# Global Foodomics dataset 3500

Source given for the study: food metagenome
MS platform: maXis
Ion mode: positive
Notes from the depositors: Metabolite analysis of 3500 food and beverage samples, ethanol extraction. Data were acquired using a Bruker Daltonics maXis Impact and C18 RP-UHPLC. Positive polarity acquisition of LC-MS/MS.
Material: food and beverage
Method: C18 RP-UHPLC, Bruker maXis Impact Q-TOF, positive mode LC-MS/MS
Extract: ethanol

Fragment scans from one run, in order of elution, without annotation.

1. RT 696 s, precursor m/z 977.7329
1) 976.012 | 36%
2) 975.679 | 25%
3) 821.609 | 6%
4) 789.447 | 4%
5) 746.425 | 4%
6) 745.422 | 12%
7) 585.402 | 3%
8) 351.285 | 3%
9) 309.274 | 4%
10) 308.266 | 20%
11) 307.264 | 100%
12) 283.174 | 6%
13) 263.237 | 22%
14) 246.228 | 4%
15) 245.226 | 13%
16) 239.148 | 6%
17) 195.120 | 8%
18) 177.116 | 5%
19) 163.148 | 3%
20) 133.086 | 12%
21) 97.101 | 3%
22) 89.060 | 4%

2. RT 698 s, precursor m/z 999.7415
1) 995.682 | 3%
2) 833.472 | 5%
3) 790.440 | 4%
4) 789.447 | 16%
5) 548.859 | 5%
6) 311.292 | 4%
7) 310.284 | 4%
8) 309.278 | 10%
9) 308.268 | 24%
10) 307.264 | 100%
11) 264.241 | 5%
12) 263.237 | 27%
13) 245.227 | 14%
14) 239.150 | 6%
15) 195.123 | 7%
16) 177.112 | 4%
17) 165.167 | 3%
18) 161.132 | 4%
19) 144.076 | 4%
20) 133.086 | 17%
21) 89.062 | 7%
22) 81.072 | 4%

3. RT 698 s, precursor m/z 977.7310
1) 976.009 | 37%
2) 975.672 | 19%
3) 865.632 | 3%
4) 822.615 | 4%
5) 821.608 | 6%
6) 789.448 | 4%
7) 746.421 | 4%
8) 745.422 | 8%
9) 585.395 | 4%
10) 309.277 | 4%
11) 308.267 | 20%
12) 307.263 | 100%
13) 283.175 | 6%
14) 264.240 | 5%
15) 263.236 | 20%
16) 245.226 | 10%
17) 239.149 | 8%
18) 221.141 | 3%
19) 195.121 | 4%
20) 177.112 | 7%
21) 133.086 | 12%
22) 89.061 | 5%

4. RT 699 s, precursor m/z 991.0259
1) 991.017 | 48%
2) 865.641 | 3%
3) 821.611 | 5%
4) 794.485 | 3%
5) 789.445 | 3%
6) 629.425 | 3%
7) 585.405 | 4%
8) 541.374 | 4%
9) 327.199 | 4%
10) 309.273 | 9%
11) 308.267 | 27%
12) 307.264 | 100%
13) 283.169 | 6%
14) 264.241 | 5%
15) 263.239 | 16%
16) 245.226 | 9%
17) 239.148 | 4%
18) 195.124 | 5%
19) 177.114 | 6%
20) 151.096 | 3%
21) 133.086 | 18%
22) 89.061 | 4%

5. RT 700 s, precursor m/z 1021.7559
1) 1020.042 | 17%
2) 1019.707 | 10%
3) 883.594 | 3%
4) 834.470 | 5%
5) 833.480 | 11%
6) 570.372 | 8%
7) 325.273 | 4%
8) 311.295 | 9%
9) 309.272 | 5%
10) 308.267 | 19%
11) 307.263 | 100%
12) 283.177 | 4%
13) 264.238 | 7%
14) 263.237 | 17%
15) 245.227 | 10%
16) 239.151 | 3%
17) 221.137 | 3%
18) 177.111 | 5%
19) 166.086 | 3%
20) 137.132 | 3%
21) 133.085 | 12%
22) 89.061 | 3%

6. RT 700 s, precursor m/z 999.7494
1) 996.349 | 3%
2) 995.696 | 5%
3) 833.476 | 4%
4) 790.441 | 4%
5) 789.445 | 15%
6) 629.427 | 3%
7) 548.357 | 5%
8) 325.277 | 3%
9) 311.296 | 4%
10) 309.281 | 4%
11) 308.267 | 24%
12) 307.263 | 100%
13) 263.236 | 20%
14) 245.223 | 10%
15) 239.145 | 6%
16) 210.118 | 4%
17) 195.125 | 11%
18) 177.113 | 9%
19) 147.118 | 5%
20) 133.087 | 14%
21) 95.087 | 4%
22) 89.062 | 4%

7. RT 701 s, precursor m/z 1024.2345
1) 1024.232 | 83%
2) 1021.039 | 4%
3) 1020.703 | 9%
4) 1020.368 | 9%
5) 1020.031 | 5%
6) 884.112 | 4%
7) 877.509 | 5%
8) 834.477 | 5%
9) 833.471 | 13%
10) 743.497 | 5%
11) 570.365 | 5%
12) 311.296 | 8%
13) 309.277 | 5%
14) 308.265 | 19%
15) 307.264 | 100%
16) 283.174 | 4%
17) 263.238 | 18%
18) 245.226 | 10%
19) 177.114 | 6%
20) 144.077 | 4%
21) 133.088 | 12%
22) 95.086 | 3%

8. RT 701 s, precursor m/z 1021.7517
1) 1020.039 | 16%
2) 1019.697 | 8%
3) 1018.699 | 3%
4) 877.494 | 3%
5) 834.483 | 6%
6) 833.474 | 11%
7) 743.498 | 4%
8) 701.401 | 4%
9) 570.364 | 5%
10) 325.272 | 4%
11) 311.292 | 11%
12) 309.280 | 7%
13) 308.266 | 26%
14) 307.263 | 100%
15) 283.176 | 3%
16) 264.240 | 4%
17) 263.238 | 19%
18) 245.228 | 11%
19) 195.117 | 4%
20) 177.112 | 5%
21) 135.116 | 3%
22) 133.083 | 6%

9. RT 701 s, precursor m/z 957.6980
1) 957.702 | 26%
2) 954.675 | 4%
3) 910.671 | 4%
4) 909.671 | 5%
5) 865.635 | 10%
6) 745.414 | 6%
7) 701.390 | 10%
8) 516.441 | 7%
9) 351.286 | 4%
10) 309.275 | 7%
11) 308.269 | 24%
12) 307.264 | 100%
13) 264.243 | 6%
14) 263.239 | 15%
15) 245.229 | 9%
16) 239.146 | 4%
17) 195.128 | 4%
18) 191.141 | 6%
19) 177.113 | 6%
20) 165.091 | 7%
21) 133.086 | 14%
22) 89.063 | 4%

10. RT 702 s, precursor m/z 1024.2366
1) 1024.234 | 91%
2) 1020.709 | 12%
3) 1020.377 | 9%
4) 1020.037 | 6%
5) 834.482 | 7%
6) 833.472 | 13%
7) 743.501 | 4%
8) 570.865 | 5%
9) 570.371 | 4%
10) 351.294 | 5%
11) 312.296 | 6%
12) 311.294 | 7%
13) 309.277 | 9%
14) 308.267 | 22%
15) 307.263 | 100%
16) 264.240 | 6%
17) 263.239 | 20%
18) 245.224 | 8%
19) 195.123 | 5%
20) 188.102 | 4%
21) 133.087 | 8%
22) 89.062 | 4%

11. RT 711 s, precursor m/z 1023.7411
1) 1023.732 | 89%
2) 1021.032 | 11%
3) 1020.704 | 14%
4) 1020.366 | 17%
5) 1020.039 | 19%
6) 1019.697 | 10%
7) 834.480 | 7%
8) 833.469 | 15%
9) 570.864 | 5%
10) 351.294 | 5%
11) 333.277 | 7%
12) 311.292 | 11%
13) 309.274 | 8%
14) 308.267 | 28%
15) 307.263 | 100%
16) 281.246 | 5%
17) 264.236 | 8%
18) 263.234 | 26%
19) 245.229 | 4%
20) 177.113 | 6%
21) 151.105 | 4%
22) 133.088 | 17%

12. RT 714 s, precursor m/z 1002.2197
1) 1002.221 | 88%
2) 861.594 | 6%
3) 834.477 | 5%
4) 833.466 | 4%
5) 790.452 | 8%
6) 789.442 | 18%
7) 721.486 | 5%
8) 613.343 | 5%
9) 548.860 | 4%
10) 548.355 | 8%
11) 309.277 | 7%
12) 308.268 | 20%
13) 307.265 | 100%
14) 263.238 | 18%
15) 245.229 | 13%
16) 177.114 | 10%
17) 175.147 | 5%
18) 165.129 | 5%
19) 151.150 | 4%
20) 135.119 | 4%
21) 133.084 | 13%
22) 89.061 | 5%

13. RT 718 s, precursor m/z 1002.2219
1) 1002.214 | 84%
2) 862.581 | 4%
3) 862.092 | 4%
4) 861.597 | 5%
5) 833.493 | 4%
6) 790.443 | 6%
7) 789.441 | 15%
8) 669.378 | 4%
9) 569.320 | 4%
10) 311.296 | 8%
11) 309.283 | 4%
12) 308.266 | 17%
13) 307.262 | 100%
14) 283.176 | 7%
15) 263.237 | 19%
16) 245.226 | 12%
17) 239.148 | 4%
18) 188.102 | 6%
19) 133.087 | 15%
20) 109.102 | 4%

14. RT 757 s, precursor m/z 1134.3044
1) 1134.300 | 100%
2) 1097.633 | 4%
3) 702.952 | 4%
4) 308.268 | 6%
5) 307.265 | 36%
6) 276.154 | 4%
7) 263.237 | 7%
8) 245.225 | 6%
9) 144.080 | 4%

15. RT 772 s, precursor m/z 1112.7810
1) 1112.783 | 100%
2) 1054.601 | 6%
3) 1053.604 | 6%
4) 972.157 | 7%
5) 691.421 | 6%
6) 308.273 | 7%
7) 307.263 | 34%
8) 263.238 | 9%
9) 245.228 | 5%
10) 210.119 | 6%
11) 177.112 | 5%
12) 166.088 | 5%

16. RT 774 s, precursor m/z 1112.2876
1) 1112.287 | 100%
2) 1053.605 | 5%
3) 308.268 | 4%
4) 307.263 | 29%
5) 263.240 | 4%
6) 188.102 | 5%
7) 133.085 | 5%

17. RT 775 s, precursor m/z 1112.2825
1) 1112.287 | 100%
2) 1109.828 | 3%
3) 1053.609 | 6%
4) 972.159 | 4%
5) 878.496 | 4%
6) 308.268 | 5%
7) 307.263 | 31%
8) 245.231 | 5%
9) 188.104 | 4%
10) 133.086 | 4%

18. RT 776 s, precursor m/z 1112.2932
1) 1112.286 | 100%
2) 1053.596 | 8%
3) 691.912 | 4%
4) 680.416 | 3%
5) 308.269 | 9%
6) 307.263 | 25%
7) 289.251 | 3%
8) 263.240 | 3%

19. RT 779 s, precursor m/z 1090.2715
1) 1090.271 | 100%
2) 1088.748 | 3%
3) 1088.293 | 4%
4) 1087.753 | 3%
5) 1010.582 | 5%
6) 1009.572 | 11%
7) 745.429 | 3%
8) 658.920 | 4%
9) 309.284 | 4%
10) 308.263 | 10%
11) 307.262 | 39%
12) 263.235 | 6%
13) 254.147 | 4%
14) 245.224 | 6%
15) 210.117 | 7%
16) 188.102 | 4%
17) 177.112 | 3%
18) 166.090 | 5%
19) 144.079 | 3%
20) 133.084 | 3%

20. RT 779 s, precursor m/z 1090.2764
1) 1090.271 | 100%
2) 1088.773 | 3%
3) 1087.791 | 4%
4) 1087.414 | 3%
5) 1087.076 | 2%
6) 1010.588 | 2%
7) 1009.583 | 4%
8) 950.154 | 3%
9) 669.916 | 3%
10) 658.420 | 3%
11) 308.268 | 13%
12) 307.264 | 40%
13) 263.236 | 9%
14) 245.228 | 4%
15) 232.131 | 3%
16) 210.127 | 2%
17) 188.101 | 3%
18) 177.111 | 3%
19) 133.088 | 4%

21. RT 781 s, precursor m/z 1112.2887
1) 1112.287 | 100%
2) 1110.317 | 3%
3) 1109.805 | 4%
4) 1109.306 | 3%
5) 1108.394 | 2%
6) 1054.609 | 4%
7) 1053.602 | 6%
8) 831.545 | 3%
9) 691.433 | 4%
10) 680.932 | 3%
11) 680.436 | 4%
12) 341.225 | 2%
13) 309.276 | 2%
14) 308.266 | 9%
15) 307.264 | 37%
16) 263.239 | 8%
17) 245.224 | 2%
18) 188.101 | 4%
19) 177.112 | 3%
20) 166.090 | 5%
21) 144.077 | 2%
22) 133.089 | 3%

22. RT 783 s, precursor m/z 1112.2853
1) 1112.285 | 100%
2) 1110.303 | 3%
3) 1109.806 | 3%
4) 1109.098 | 3%
5) 1108.423 | 2%
6) 1054.609 | 4%
7) 1053.599 | 7%
8) 831.544 | 2%
9) 691.425 | 2%
10) 680.934 | 4%
11) 680.431 | 4%
12) 319.218 | 2%
13) 309.277 | 2%
14) 308.269 | 9%
15) 307.263 | 39%
16) 263.237 | 7%
17) 245.226 | 3%
18) 188.102 | 4%
19) 177.112 | 2%
20) 166.089 | 3%
21) 144.076 | 2%
22) 133.087 | 6%

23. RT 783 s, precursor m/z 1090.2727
1) 1090.273 | 100%
2) 1088.749 | 3%
3) 1088.322 | 3%
4) 1088.078 | 3%
5) 1087.793 | 5%
6) 1087.418 | 3%
7) 1087.286 | 4%
8) 1087.078 | 2%
9) 1010.572 | 3%
10) 1009.575 | 11%
11) 833.476 | 4%
12) 658.921 | 4%
13) 658.420 | 4%
14) 309.278 | 3%
15) 308.266 | 12%
16) 307.264 | 60%
17) 263.237 | 7%
18) 245.223 | 3%
19) 188.102 | 3%
20) 177.112 | 2%
21) 166.091 | 3%
22) 133.087 | 6%

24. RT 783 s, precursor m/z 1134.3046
1) 1134.300 | 100%
2) 1132.315 | 4%
3) 1131.803 | 5%
4) 1131.315 | 3%
5) 1131.094 | 3%
6) 1130.824 | 3%
7) 1098.636 | 3%
8) 1097.628 | 6%
9) 853.555 | 3%
10) 713.931 | 3%
11) 702.951 | 4%
12) 702.446 | 3%
13) 319.213 | 3%
14) 309.278 | 7%
15) 308.267 | 12%
16) 307.264 | 61%
17) 263.238 | 7%
18) 245.222 | 4%
19) 188.102 | 3%
20) 177.113 | 3%
21) 166.091 | 3%
22) 133.086 | 6%

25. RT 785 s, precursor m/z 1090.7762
1) 1090.774 | 100%
2) 1088.762 | 5%
3) 1088.408 | 8%
4) 1088.298 | 5%
5) 1088.075 | 5%
6) 1087.760 | 7%
7) 1087.408 | 6%
8) 1087.292 | 5%
9) 1087.071 | 5%
10) 1010.581 | 8%
11) 1009.580 | 14%
12) 658.923 | 7%
13) 658.418 | 8%
14) 309.273 | 4%
15) 308.267 | 20%
16) 307.263 | 90%
17) 263.236 | 13%
18) 245.226 | 9%
19) 188.103 | 5%
20) 177.112 | 6%
21) 144.076 | 4%
22) 133.087 | 11%

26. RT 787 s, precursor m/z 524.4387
1) 522.600 | 100%
2) 270.312 | 5%
3) 205.119 | 5%
4) 192.143 | 7%
5) 191.139 | 65%
6) 166.095 | 8%
7) 165.091 | 82%
8) 137.098 | 6%

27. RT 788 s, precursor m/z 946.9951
1) 946.995 | 90%
2) 944.811 | 15%
3) 943.877 | 7%
4) 943.625 | 10%
5) 943.372 | 8%
6) 881.758 | 10%
7) 821.612 | 9%
8) 816.996 | 6%
9) 816.492 | 11%
10) 541.370 | 6%
11) 517.445 | 25%
12) 516.441 | 64%
13) 309.274 | 7%
14) 308.267 | 24%
15) 307.263 | 100%
16) 263.237 | 19%
17) 245.227 | 16%
18) 195.123 | 7%
19) 177.111 | 6%
20) 165.091 | 30%
21) 133.086 | 16%
22) 89.061 | 7%

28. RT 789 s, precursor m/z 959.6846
1) 957.864 | 6%
2) 957.690 | 26%
3) 957.631 | 8%
4) 943.617 | 6%
5) 936.652 | 5%
6) 935.969 | 6%
7) 935.633 | 6%
8) 935.280 | 5%
9) 839.008 | 5%
10) 838.517 | 5%
11) 777.584 | 6%
12) 585.400 | 6%
13) 541.366 | 7%
14) 516.441 | 11%
15) 443.389 | 7%
16) 309.279 | 5%
17) 308.267 | 23%
18) 307.264 | 100%
19) 264.242 | 5%
20) 263.237 | 16%
21) 245.227 | 10%
22) 133.086 | 10%

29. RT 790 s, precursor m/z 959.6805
1) 957.678 | 5%
2) 838.511 | 3%
3) 701.391 | 4%
4) 516.439 | 6%
5) 443.392 | 4%
6) 309.274 | 5%
7) 308.267 | 27%
8) 307.263 | 100%
9) 283.175 | 4%
10) 264.241 | 4%
11) 263.237 | 23%
12) 245.225 | 12%
13) 239.150 | 6%
14) 226.951 | 3%
15) 221.137 | 4%
16) 195.124 | 5%
17) 177.111 | 13%
18) 166.089 | 4%
19) 161.134 | 3%
20) 133.087 | 21%
21) 109.102 | 3%
22) 89.060 | 6%

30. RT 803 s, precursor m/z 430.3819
1) 430.380 | 32%
2) 205.123 | 7%
3) 191.110 | 3%
4) 166.095 | 10%
5) 165.091 | 100%
6) 164.083 | 32%
7) 149.094 | 3%
8) 137.098 | 7%
9) 136.090 | 6%

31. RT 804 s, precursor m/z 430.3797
1) 430.379 | 21%
2) 205.122 | 8%
3) 177.089 | 4%
4) 166.094 | 12%
5) 165.091 | 100%
6) 164.083 | 23%
7) 136.089 | 4%
